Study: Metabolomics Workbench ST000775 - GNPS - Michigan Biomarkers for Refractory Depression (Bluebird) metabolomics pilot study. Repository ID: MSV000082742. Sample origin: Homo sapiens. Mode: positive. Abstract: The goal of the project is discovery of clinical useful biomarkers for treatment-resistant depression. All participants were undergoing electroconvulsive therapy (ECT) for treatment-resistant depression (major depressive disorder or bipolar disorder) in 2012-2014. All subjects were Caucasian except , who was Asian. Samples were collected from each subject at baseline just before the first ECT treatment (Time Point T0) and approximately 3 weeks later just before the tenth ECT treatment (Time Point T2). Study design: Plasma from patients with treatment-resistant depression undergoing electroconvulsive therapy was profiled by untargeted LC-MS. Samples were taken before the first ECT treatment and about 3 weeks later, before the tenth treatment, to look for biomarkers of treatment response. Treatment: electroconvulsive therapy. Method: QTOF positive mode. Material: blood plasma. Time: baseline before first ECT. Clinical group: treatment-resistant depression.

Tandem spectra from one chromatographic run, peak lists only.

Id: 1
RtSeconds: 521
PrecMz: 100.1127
x: [53.044, 55.058, 83.088, 100.114]
I: [5.1, 100.0, 60.2, 52.8]

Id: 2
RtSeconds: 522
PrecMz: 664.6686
x: [59.063, 278.284, 279.285, 411.050, 496.269, 552.327, 587.036, 608.385, 628.635, 629.518, 629.543, 646.644, 647.659, 664.666]
I: [13.5, 11.8, 11.5, 4.9, 8.8, 4.2, 4.5, 7.4, 14.7, 7.7, 9.8, 64.0, 6.2, 100.0]

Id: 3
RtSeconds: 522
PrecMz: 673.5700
x: [664.909, 673.576]
I: [1.5, 100.0]

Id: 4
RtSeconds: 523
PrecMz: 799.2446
x: [217.018, 393.035, 411.047, 587.059, 605.074, 781.081, 799.241]
I: [63.3, 3.1, 100.0, 10.9, 31.4, 3.5, 9.7]

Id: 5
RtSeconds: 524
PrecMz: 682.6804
x: [59.063, 369.353, 496.259, 497.277, 579.516, 601.634, 609.394, 619.619, 624.630, 637.634, 658.611, 665.459, 665.576, 682.681]
I: [13.0, 5.7, 2.3, 3.1, 1.9, 2.3, 9.9, 10.1, 2.4, 2.9, 5.5, 30.5, 4.3, 100.0]

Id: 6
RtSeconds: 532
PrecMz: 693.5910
x: [59.063, 59.072, 195.038, 237.086, 327.886, 369.356, 573.260, 578.525, 579.515, 582.222, 633.450, 635.533, 675.648, 693.590]
I: [3.4, 0.7, 0.5, 0.8, 0.9, 1.6, 0.9, 2.6, 1.0, 0.9, 0.9, 25.0, 4.6, 100.0]

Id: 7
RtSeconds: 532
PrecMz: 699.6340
x: [147.114, 161.132, 215.177, 295.220, 368.336, 369.350, 370.355, 371.357, 372.364, 579.534, 601.518, 646.567, 664.571, 682.582]
I: [3.8, 4.0, 3.3, 3.2, 3.4, 64.1, 100.0, 14.0, 7.6, 42.3, 52.7, 8.1, 10.7, 3.3]

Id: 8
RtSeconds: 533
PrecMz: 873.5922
x: [59.063, 116.969, 184.074, 195.036, 576.510, 599.503, 711.703, 786.604, 813.412, 813.590, 813.664, 815.714, 870.913, 873.592]
I: [3.3, 6.1, 40.2, 94.6, 5.3, 2.7, 6.1, 2.9, 5.2, 5.4, 3.7, 2.7, 2.8, 100.0]

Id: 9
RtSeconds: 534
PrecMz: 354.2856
x: [57.070, 59.051, 101.097, 103.076, 119.071, 146.872, 148.889, 163.131, 175.134, 195.039, 294.006, 319.273, 337.226, 354.290]
I: [5.1, 12.5, 5.9, 54.8, 5.7, 5.8, 7.2, 7.1, 41.1, 7.8, 11.6, 13.2, 10.8, 100.0]

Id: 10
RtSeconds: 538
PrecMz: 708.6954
x: [59.063, 264.268, 409.333, 411.347, 435.351, 463.378, 491.410, 519.443, 547.470, 614.631, 632.632, 650.643, 706.414, 708.693]
I: [28.9, 3.3, 3.6, 6.8, 1.4, 3.4, 3.2, 2.2, 2.5, 1.5, 10.4, 2.5, 1.5, 100.0]

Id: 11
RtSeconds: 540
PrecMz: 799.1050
x: [217.018, 393.039, 411.046, 587.060, 605.072, 799.100]
I: [61.5, 2.8, 100.0, 5.7, 31.5, 18.2]

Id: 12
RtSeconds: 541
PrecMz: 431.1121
x: [116.968, 134.979, 195.036, 237.083, 431.108]
I: [18.0, 3.2, 70.4, 100.0, 7.3]

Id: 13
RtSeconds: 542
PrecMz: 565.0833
x: [116.969, 195.035, 268.949, 310.996, 329.006, 353.038, 371.054, 565.086]
I: [3.5, 28.6, 3.1, 5.6, 16.3, 3.9, 100.0, 9.1]

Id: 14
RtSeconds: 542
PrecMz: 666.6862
x: [59.064, 195.035, 278.285, 279.282, 311.299, 369.345, 606.985, 608.633, 630.659, 631.537, 648.633, 648.663, 649.490, 666.677]
I: [11.9, 2.6, 2.5, 4.4, 1.5, 15.3, 1.8, 3.1, 13.1, 1.9, 4.9, 34.0, 2.5, 100.0]

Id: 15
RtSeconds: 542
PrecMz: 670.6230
x: [341.309, 369.302, 369.337, 370.352, 383.328, 397.329, 411.345, 411.373, 425.359, 523.476, 537.491, 565.513, 635.599, 652.638]
I: [14.5, 11.5, 35.3, 7.2, 17.6, 44.5, 26.8, 5.9, 13.0, 11.1, 16.5, 14.4, 100.0, 5.6]

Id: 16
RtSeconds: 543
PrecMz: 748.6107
x: [184.072, 201.164, 369.354, 432.352, 450.355, 450.365, 465.252, 629.538, 635.658, 649.469, 671.660, 688.594, 730.584, 748.612]
I: [2.7, 1.7, 5.4, 26.5, 2.6, 3.8, 2.6, 1.0, 1.0, 4.1, 4.2, 2.1, 4.3, 100.0]

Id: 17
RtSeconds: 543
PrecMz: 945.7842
x: [59.063, 253.096, 282.150, 762.631, 805.569, 860.632, 865.557, 867.552, 885.552, 885.597, 886.636, 945.787]
I: [3.8, 0.5, 0.6, 0.6, 1.6, 1.7, 1.3, 0.7, 1.7, 3.7, 2.4, 100.0]

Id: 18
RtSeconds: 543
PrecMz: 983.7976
x: [307.304, 417.386, 427.357, 429.359, 429.376, 445.369, 503.416, 503.437, 789.579, 789.623, 789.689, 837.667, 948.774, 983.789]
I: [4.3, 6.1, 4.0, 6.1, 4.2, 87.1, 10.1, 4.9, 9.5, 16.3, 6.5, 4.7, 3.6, 100.0]

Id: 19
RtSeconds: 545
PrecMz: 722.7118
x: [59.063, 278.284, 369.353, 370.355, 425.363, 607.564, 635.652, 646.648, 646.669, 664.651, 704.702, 705.501, 720.393, 722.711]
I: [12.1, 1.7, 3.8, 0.9, 1.5, 1.9, 3.0, 3.7, 0.9, 0.7, 1.2, 2.3, 1.0, 100.0]

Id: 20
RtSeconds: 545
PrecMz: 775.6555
x: [59.062, 111.093, 184.072, 185.081, 445.199, 463.212, 505.236, 640.637, 658.647, 676.659, 699.604, 715.458, 716.471, 775.652]
I: [8.7, 0.7, 1.6, 0.6, 3.8, 1.2, 0.7, 1.0, 6.8, 2.1, 1.0, 17.8, 0.8, 100.0]

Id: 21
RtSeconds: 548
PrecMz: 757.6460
x: [59.062, 184.073, 309.282, 429.086, 580.519, 613.890, 672.635, 675.644, 699.481, 699.589, 722.668, 740.531, 755.155, 757.648]
I: [5.8, 12.0, 1.5, 4.8, 1.4, 11.2, 4.5, 23.0, 5.4, 3.5, 2.4, 6.0, 3.2, 100.0]

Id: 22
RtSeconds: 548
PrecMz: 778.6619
x: [100.114, 221.048, 237.047, 461.284, 473.332, 491.350, 563.431, 619.507, 679.555, 725.606, 743.622, 761.626, 761.661, 778.658]
I: [3.6, 10.1, 3.5, 3.3, 11.4, 2.9, 3.4, 54.8, 4.7, 3.2, 45.9, 2.9, 3.3, 100.0]

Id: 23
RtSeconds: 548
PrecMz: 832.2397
x: [184.074, 221.086, 281.054, 341.029, 355.071, 415.041, 429.094, 489.047, 503.102, 649.519, 773.502, 773.532, 829.550, 832.246]
I: [3.6, 5.4, 9.5, 3.0, 25.0, 5.3, 7.0, 2.9, 3.2, 4.1, 4.7, 2.5, 1.8, 100.0]

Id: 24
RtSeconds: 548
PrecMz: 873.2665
x: [59.063, 184.073, 184.091, 195.036, 411.044, 810.582, 813.410, 813.459, 815.665, 815.679, 856.705, 873.269]
I: [7.8, 7.0, 1.1, 18.9, 2.3, 0.8, 3.2, 1.6, 2.4, 4.0, 2.4, 100.0]

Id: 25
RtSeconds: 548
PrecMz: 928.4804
x: [59.062, 651.528, 745.646, 843.435, 869.597, 869.641, 869.671, 870.412, 870.449, 871.430, 893.664, 901.473, 901.534, 928.467]
I: [2.0, 0.8, 1.4, 1.4, 1.1, 1.7, 1.7, 5.4, 1.2, 1.0, 1.0, 17.9, 1.1, 100.0]

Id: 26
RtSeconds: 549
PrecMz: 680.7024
x: [59.063, 367.334, 369.353, 439.202, 495.266, 551.331, 607.387, 620.509, 638.501, 638.536, 645.549, 662.661, 663.449, 680.703]
I: [5.9, 5.3, 27.7, 5.6, 22.0, 21.5, 31.4, 28.6, 3.3, 6.3, 5.1, 4.6, 100.0, 40.1]

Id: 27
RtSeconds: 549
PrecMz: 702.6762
x: [161.135, 317.214, 334.218, 369.353, 503.333, 604.535, 640.458, 642.491, 643.501, 644.492, 684.538, 685.502, 685.556, 702.676]
I: [9.4, 17.2, 8.4, 85.3, 8.3, 10.5, 7.2, 100.0, 17.4, 5.8, 9.0, 10.5, 32.7, 19.7]

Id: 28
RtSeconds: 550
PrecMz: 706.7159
x: [59.063, 184.073, 369.354, 383.331, 384.329, 385.341, 591.560, 629.531, 647.547, 648.662, 671.594, 689.589, 689.702, 706.708]
I: [13.1, 14.5, 50.2, 8.3, 6.8, 22.0, 15.9, 9.8, 9.7, 9.8, 9.9, 6.7, 19.4, 100.0]

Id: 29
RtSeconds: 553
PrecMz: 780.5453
x: [88.076, 184.077, 222.051, 475.336, 521.451, 549.489, 575.500, 577.533, 597.484, 721.489, 744.474, 745.624, 763.622, 780.548]
I: [2.9, 2.9, 1.6, 2.0, 7.4, 12.5, 2.7, 2.0, 11.8, 12.3, 1.8, 16.1, 2.9, 100.0]

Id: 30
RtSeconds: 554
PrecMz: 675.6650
x: [360.352, 640.626, 658.636, 675.661]
I: [57.7, 100.0, 2.9, 15.7]

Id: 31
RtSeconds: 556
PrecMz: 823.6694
x: [550.465, 578.511, 640.616, 680.616, 681.625, 741.592, 761.581, 763.527, 763.607, 764.591, 764.635, 788.618, 806.667, 823.667]
I: [1.8, 1.7, 3.4, 47.7, 3.3, 7.0, 1.8, 2.5, 21.9, 5.5, 1.8, 1.8, 3.1, 100.0]

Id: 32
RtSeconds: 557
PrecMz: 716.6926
x: [59.063, 699.593, 714.404, 716.688]
I: [43.8, 0.9, 2.0, 100.0]

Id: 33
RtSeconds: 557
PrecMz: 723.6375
x: [59.063, 369.348, 370.353, 608.558, 608.591, 636.657, 663.459, 664.648, 665.669, 681.612, 688.577, 688.608, 706.507, 723.634]
I: [10.7, 6.9, 5.6, 4.5, 2.5, 2.7, 6.5, 6.0, 2.6, 4.5, 2.7, 2.5, 7.3, 100.0]

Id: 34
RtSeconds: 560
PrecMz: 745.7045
x: [70.066, 88.077, 184.073, 389.068, 465.405, 638.268, 679.604, 680.620, 680.650, 685.421, 685.618, 742.263, 743.311, 745.698]
I: [1.3, 26.0, 1.1, 0.6, 0.9, 0.7, 0.6, 1.1, 0.6, 0.9, 0.7, 0.6, 2.1, 100.0]

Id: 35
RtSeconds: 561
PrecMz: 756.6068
x: [100.112, 336.164, 337.242, 355.250, 397.292, 416.304, 636.523, 696.583, 697.576, 756.603]
I: [1.2, 1.3, 25.2, 3.0, 2.5, 1.4, 1.4, 41.9, 0.9, 100.0]

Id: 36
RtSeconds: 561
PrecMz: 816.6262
x: [184.073, 337.241, 696.583, 756.608, 757.606, 758.568]
I: [4.9, 8.0, 29.8, 100.0, 5.6, 2.6]

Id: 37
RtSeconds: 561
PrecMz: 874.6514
x: [195.038, 217.018, 575.497, 680.621, 874.648]
I: [6.6, 51.5, 2.4, 100.0, 98.3]

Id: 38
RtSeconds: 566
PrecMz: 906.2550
x: [184.071, 221.084, 266.999, 281.052, 295.105, 341.018, 355.069, 400.985, 429.088, 503.106, 563.079, 651.153, 889.242, 906.257]
I: [0.9, 3.3, 1.3, 3.0, 1.2, 4.5, 12.1, 1.1, 20.1, 1.9, 1.1, 1.2, 2.0, 100.0]

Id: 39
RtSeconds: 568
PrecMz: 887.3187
x: [59.063, 195.034, 572.486, 575.501, 576.508, 589.473, 613.486, 782.736, 825.435, 827.149, 843.559, 870.706, 870.753, 887.314]
I: [12.0, 2.3, 2.0, 4.7, 3.0, 3.9, 3.2, 6.6, 2.8, 2.2, 2.2, 5.1, 2.6, 100.0]

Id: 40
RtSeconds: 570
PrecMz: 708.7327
x: [59.063, 147.116, 159.103, 277.216, 295.227, 367.334, 369.352, 593.516, 663.559, 673.595, 673.648, 691.462, 691.628, 708.728]
I: [9.9, 2.7, 2.7, 3.9, 5.0, 7.0, 65.7, 5.4, 2.8, 19.0, 3.7, 3.2, 3.9, 100.0]

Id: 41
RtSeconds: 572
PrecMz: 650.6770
x: [259.054, 264.270, 268.298, 282.281, 282.314, 296.332, 314.334, 368.391, 382.403, 456.280, 614.623, 632.656, 633.662, 650.682]
I: [1.7, 11.6, 9.1, 2.3, 11.4, 5.7, 2.9, 5.0, 6.6, 2.3, 5.4, 72.8, 5.6, 100.0]

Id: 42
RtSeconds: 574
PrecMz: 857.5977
x: [59.062, 195.037, 662.576, 758.561, 761.484, 762.508, 774.547, 792.549, 792.570, 797.493, 819.654, 822.581, 840.674, 857.585]
I: [15.0, 100.0, 9.0, 9.7, 14.5, 36.0, 27.5, 18.9, 10.3, 12.7, 24.9, 10.6, 18.9, 69.2]

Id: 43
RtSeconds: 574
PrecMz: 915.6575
x: [116.971, 195.036, 277.220, 578.538, 602.535, 604.524, 615.490, 616.501, 618.510, 642.511, 721.508, 721.602, 880.743, 898.760]
I: [5.1, 100.0, 3.9, 4.3, 4.4, 4.7, 7.5, 10.2, 5.0, 4.9, 4.8, 4.8, 4.0, 27.0]

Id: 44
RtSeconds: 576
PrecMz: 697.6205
x: [59.062, 369.344, 369.360, 370.352, 580.527, 580.558, 582.541, 600.496, 662.611, 680.571, 697.615]
I: [8.4, 1.4, 3.5, 2.4, 2.7, 0.9, 22.5, 4.8, 0.6, 2.6, 100.0]

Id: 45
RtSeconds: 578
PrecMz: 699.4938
x: [365.323, 369.344, 426.396, 429.230, 579.532, 601.514, 639.170, 641.287, 663.612, 664.630, 664.663, 681.417, 682.563, 699.488]
I: [1.6, 1.0, 2.5, 0.9, 16.5, 21.5, 1.6, 0.9, 0.9, 6.8, 1.2, 0.9, 0.9, 100.0]

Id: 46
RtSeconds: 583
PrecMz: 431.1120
x: [116.968, 134.980, 195.036, 237.083, 431.109]
I: [19.5, 3.7, 80.8, 100.0, 8.2]

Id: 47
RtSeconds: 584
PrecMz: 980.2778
x: [281.049, 295.102, 341.016, 355.072, 415.036, 429.089, 503.102, 786.561, 786.617, 898.709, 963.216, 963.711, 963.751, 980.273]
I: [10.4, 2.4, 7.2, 7.6, 4.9, 13.4, 10.6, 2.6, 2.6, 4.1, 3.8, 3.3, 3.8, 100.0]

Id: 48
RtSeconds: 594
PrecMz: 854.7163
x: [509.456, 533.456, 535.468, 549.492, 595.471, 597.492, 599.496, 601.513, 609.497, 649.625, 772.646, 837.685, 851.962, 854.716]
I: [11.2, 3.4, 4.9, 1.3, 1.6, 3.7, 2.1, 3.9, 2.0, 1.3, 13.1, 3.4, 1.4, 100.0]

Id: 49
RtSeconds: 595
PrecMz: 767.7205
x: [466.398, 467.409, 468.412, 493.425, 494.428, 495.442, 496.439, 521.456, 522.458, 524.474, 550.487, 552.506, 577.519, 578.522]
I: [17.2, 58.3, 92.1, 53.7, 100.0, 12.1, 23.9, 15.4, 41.9, 15.8, 33.2, 13.8, 20.7, 77.8]

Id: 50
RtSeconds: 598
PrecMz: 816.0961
x: [184.075, 516.517, 517.399, 545.471, 549.487, 577.519, 604.025, 622.041, 758.562, 785.644, 798.056, 798.741, 798.777, 814.093]
I: [42.4, 17.2, 13.0, 8.5, 8.5, 100.0, 17.9, 14.3, 18.6, 8.7, 8.8, 13.2, 8.8, 20.8]

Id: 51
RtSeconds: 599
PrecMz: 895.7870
x: [548.470, 573.485, 574.487, 595.465, 596.470, 597.485, 598.489, 599.501, 600.505, 601.514, 602.519, 623.493, 624.504, 878.728]
I: [13.3, 39.2, 64.2, 15.3, 26.8, 44.1, 82.0, 37.4, 71.6, 13.9, 28.7, 12.6, 25.1, 100.0]

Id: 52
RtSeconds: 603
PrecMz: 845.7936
x: [545.455, 546.458, 547.470, 548.472, 549.485, 550.488, 571.471, 572.473, 573.486, 574.489, 599.502, 600.505, 602.520, 828.710]
I: [26.4, 46.5, 64.8, 100.0, 50.9, 82.0, 25.1, 49.8, 31.7, 63.0, 43.0, 89.8, 20.4, 75.5]

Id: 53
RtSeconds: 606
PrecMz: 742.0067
x: [439.402, 467.401, 468.412, 496.433, 510.436, 523.476, 524.472, 576.847, 577.848, 659.931, 659.979, 706.684, 739.660, 742.008]
I: [1.2, 1.1, 1.1, 0.7, 0.9, 0.8, 1.1, 0.7, 28.0, 10.4, 1.1, 2.2, 1.5, 100.0]

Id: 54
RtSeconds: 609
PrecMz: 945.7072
x: [116.969, 195.036, 313.271, 599.494, 600.495, 600.522, 623.499, 624.502, 624.539, 863.710, 885.704, 901.722, 928.756, 945.709]
I: [4.4, 63.3, 4.0, 5.7, 5.9, 11.5, 8.6, 15.4, 6.2, 28.8, 7.3, 42.9, 3.9, 100.0]

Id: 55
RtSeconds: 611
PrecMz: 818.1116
x: [519.453, 520.550, 521.442, 521.463, 575.481, 577.536, 579.523, 579.555, 782.726, 799.682, 799.707, 800.776, 800.813, 801.714]
I: [22.9, 59.9, 22.6, 37.7, 26.8, 29.5, 100.0, 25.5, 44.4, 35.8, 35.6, 37.9, 22.1, 30.0]

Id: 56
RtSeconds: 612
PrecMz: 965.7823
x: [59.064, 427.349, 429.372, 430.381, 445.367, 487.424, 488.432, 503.423, 504.424, 825.673, 965.790]
I: [4.1, 1.3, 51.8, 19.1, 18.1, 1.5, 20.2, 5.5, 2.7, 1.3, 100.0]

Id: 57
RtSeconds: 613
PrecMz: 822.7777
x: [521.451, 522.458, 523.466, 524.475, 525.477, 547.472, 548.473, 549.478, 550.488, 551.491, 575.500, 576.504, 577.509, 579.523]
I: [21.7, 41.4, 70.4, 78.2, 74.4, 27.7, 83.0, 100.0, 26.6, 31.3, 21.7, 61.6, 89.2, 20.7]

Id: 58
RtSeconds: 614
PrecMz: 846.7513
x: [263.237, 313.274, 547.467, 549.482, 551.506, 573.482, 575.497, 577.513, 601.513, 603.528, 811.713, 829.722, 844.037, 846.745]
I: [12.3, 4.7, 72.3, 100.0, 11.1, 77.1, 72.9, 8.5, 79.0, 15.8, 10.2, 43.1, 7.3, 53.0]

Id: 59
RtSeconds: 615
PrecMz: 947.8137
x: [339.291, 599.500, 600.506, 601.516, 602.521, 624.503, 625.517, 626.519, 647.499, 648.505, 649.517, 650.521, 674.520, 930.758]
I: [13.6, 8.2, 13.2, 44.2, 83.9, 14.3, 47.6, 100.0, 11.0, 26.2, 11.0, 20.8, 9.0, 49.9]

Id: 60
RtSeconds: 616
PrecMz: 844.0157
x: [250.266, 509.449, 509.472, 523.472, 535.478, 537.481, 544.540, 545.457, 546.547, 549.494, 563.500, 563.525, 577.526, 826.773]
I: [20.5, 44.1, 45.0, 35.5, 22.6, 37.6, 100.0, 41.1, 31.3, 80.2, 85.8, 29.4, 43.0, 32.4]
